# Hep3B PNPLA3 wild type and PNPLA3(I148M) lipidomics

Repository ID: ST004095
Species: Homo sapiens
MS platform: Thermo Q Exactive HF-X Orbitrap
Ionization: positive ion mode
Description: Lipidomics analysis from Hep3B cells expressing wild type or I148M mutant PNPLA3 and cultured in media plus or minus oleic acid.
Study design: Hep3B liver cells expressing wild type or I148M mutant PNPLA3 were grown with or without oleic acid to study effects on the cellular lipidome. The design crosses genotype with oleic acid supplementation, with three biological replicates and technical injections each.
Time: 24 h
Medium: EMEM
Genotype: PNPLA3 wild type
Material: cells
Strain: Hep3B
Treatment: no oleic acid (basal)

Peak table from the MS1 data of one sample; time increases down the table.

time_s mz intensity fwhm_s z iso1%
730 1500.0948 1.4e6 14 1 83
730 1076.0312 1.4e6 5 1 107
730 1344.0799 1.2e6 6 1 88
730 890.6570 1.1e6 10 1 53
730 666.6583 1.0e6 23 - -
730 849.6211 8.1e5 7 - -
730 685.2035 7.0e5 10 - -
731 613.5189 4.7e6 8 1 47
731 776.5186 2.1e6 4 - -
731 482.4051 1.2e6 31 - -
731 1508.0710 9.9e5 4 - -
731 639.5344 9.5e5 12 1 53
731 1564.1248 8.9e5 13 - -
731 880.5906 8.5e5 9 - -
731 703.5409 6.3e5 18 - -
732 685.6241 7.3e6 32 - -
732 746.6511 1.4e6 13 - -
732 864.5752 1.3e6 11 1 54
732 668.6170 1.0e6 21 - -
732 592.5381 8.4e5 19 - -
732 1078.7254 8.2e5 7 - -
732 693.6868 7.3e5 6 - -
733 716.5575 2.3e6 29 - -
733 887.6357 1.4e6 17 - -
733 644.4940 1.1e6 33 - -
734 556.4421 1.2e6 37 1 41
734 657.5930 1.0e6 20 - -
734 901.5785 7.7e5 7 1 84
734 641.5499 1.9e6 7 1 30
734 591.5345 1.8e6 16 - -
734 227.0702 1.0e6 29 - -
734 699.6031 1.0e6 25 - -
734 565.5188 9.4e5 6 - -
734 1079.7276 7.2e5 7 - -
734 802.5340 7.2e5 12 - -
734 1629.1142 6.5e5 7 - -
734 852.5086 6.4e5 10 - -
735 776.5439 3.9e6 14 1 49
735 918.6071 2.3e6 6 1 46
735 274.2738 1.4e6 18 - -
735 617.5501 1.1e6 8 1 33
735 512.4156 9.1e5 24 - -
735 708.6090 6.5e5 15 - -
736 686.6274 3.9e6 24 - -
736 683.6083 1.4e6 26 1 66
736 724.6048 8.9e5 19 - -
736 681.4832 6.5e5 22 - -
737 886.6319 2.3e6 12 - -
737 614.4836 1.7e6 30 - -
737 719.6083 1.1e6 11 1 71
737 810.5307 8.2e5 9 - -
737 438.3789 7.2e5 18 - -
737 833.6536 6.3e5 11 1 63
737 858.5231 6.1e5 10 - -
738 682.6534 2.3e6 26 - -
738 667.6138 1.7e6 22 - -
738 496.4206 8.7e5 26 - -
738 804.5512 8.6e5 23 1 69
738 894.6064 7.0e5 11 - -
739 729.6604 9.4e5 16 - -
739 613.4800 7.6e5 6 - -
739 658.5960 6.1e5 16 - -
740 844.5841 2.0e6 8 1 72
740 723.6018 1.4e6 19 - -
740 608.5248 1.1e6 10 1 48
740 702.6512 9.9e5 26 - -
740 707.6050 9.0e5 19 - -
741 745.6561 1.4e6 15 - -
741 665.5982 1.3e6 22 - -
741 718.6457 9.0e5 24 - -
741 672.5252 7.8e5 25 - -
741 854.6376 7.3e5 12 - -
742 681.6503 4.6e6 24 - -
742 665.6552 1.9e6 28 - -
742 570.4573 1.8e6 41 - -
742 821.5846 1.5e6 11 - -
742 577.5189 1.4e6 12 1 39
742 860.5412 6.2e5 10 - -
742 728.5206 6.2e5 16 - -
742 832.5824 7.2e6 25 1 55
742 702.6219 6.3e6 27 - -
742 658.5097 1.4e6 55 - -
742 687.6314 1.3e6 21 - -
742 540.4469 1.1e6 54 - -
742 817.3886 6.6e5 17 - -
743 807.5707 7.3e6 27 - -
743 822.5415 1.6e6 9 1 61
743 848.5566 9.3e5 9 1 62
743 246.1011 7.2e5 14 - -
744 718.5740 6.7e6 15 1 46
744 526.4311 1.6e6 26 - -
744 828.6227 1.3e6 11 1 48
744 801.6101 1.2e6 13 - -
744 586.5171 9.9e5 5 - -
744 589.5195 9.5e5 5 - -
744 874.5567 6.8e5 8 - -
744 745.5936 6.5e5 12 - -
744 790.5788 6.2e5 6 - -
745 702.5360 1.2e6 28 - -
745 882.5988 1.2e6 5 - -
